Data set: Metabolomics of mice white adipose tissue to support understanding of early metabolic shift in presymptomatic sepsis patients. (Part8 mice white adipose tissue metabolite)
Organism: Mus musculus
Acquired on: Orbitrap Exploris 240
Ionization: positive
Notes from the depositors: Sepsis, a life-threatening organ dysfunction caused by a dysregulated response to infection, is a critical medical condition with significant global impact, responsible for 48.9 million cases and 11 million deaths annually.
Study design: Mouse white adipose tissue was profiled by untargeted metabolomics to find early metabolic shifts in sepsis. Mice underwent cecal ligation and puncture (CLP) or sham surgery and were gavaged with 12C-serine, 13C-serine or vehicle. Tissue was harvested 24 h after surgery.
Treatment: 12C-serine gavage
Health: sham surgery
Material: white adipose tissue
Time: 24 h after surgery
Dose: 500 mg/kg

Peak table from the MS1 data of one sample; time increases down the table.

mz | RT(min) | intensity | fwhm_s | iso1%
328.321 | 10.60 | 8.5e4 | 7 | -
243.195 | 10.60 | 7.6e4 | 26 | -
379.238 | 10.61 | 5.5e5 | 4 | 26
556.442 | 10.61 | 5.1e5 | 7 | 31
531.237 | 10.61 | 1.4e5 | 4 | -
384.193 | 10.61 | 1.3e5 | 4 | -
97.101 | 10.61 | 8.5e4 | 11 | -
163.075 | 10.61 | 7.1e4 | 17 | -
193.159 | 10.61 | 6.7e4 | 44 | -
89.964 | 10.61 | 6.5e4 | 18 | -
572.453 | 10.62 | 1.1e5 | 3 | -
609.881 | 10.62 | 9.1e4 | 7 | -
119.086 | 10.62 | 8.9e4 | 15 | -
193.143 | 10.62 | 8.3e4 | 101 | -
457.400 | 10.62 | 7.9e4 | 3 | -
136.990 | 10.62 | 7.8e4 | 16 | -
229.143 | 10.62 | 7.1e4 | 23 | -
233.175 | 10.62 | 5.8e4 | 10 | -
513.418 | 10.63 | 2.0e5 | 5 | -
135.080 | 10.63 | 1.3e5 | 9 | -
142.123 | 10.63 | 1.2e5 | 9 | -
85.101 | 10.63 | 8.3e4 | 31 | -
192.008 | 10.63 | 6.2e4 | 7 | -
148.097 | 10.63 | 5.6e4 | 16 | -
194.115 | 10.65 | 5.8e5 | 6 | -
173.117 | 10.65 | 2.6e5 | 7 | -
188.128 | 10.65 | 2.2e5 | 5 | -
320.279 | 10.65 | 1.8e5 | 3 | -
187.133 | 10.65 | 1.3e5 | 11 | -
352.246 | 10.65 | 1.1e5 | 4 | -
468.389 | 10.66 | 4.8e5 | 7 | 30
341.209 | 10.66 | 2.3e5 | 5 | -
87.084 | 10.66 | 2.0e5 | 8 | -
189.112 | 10.66 | 1.1e5 | 24 | -
211.206 | 10.66 | 1.0e5 | 4 | -
237.221 | 10.66 | 8.6e4 | 42 | -
177.956 | 10.66 | 6.9e4 | 22 | -
363.311 | 10.67 | 9.9e4 | 9 | -
87.075 | 10.68 | 9.3e4 | 13 | -
521.829 | 10.68 | 9.3e4 | 54 | -
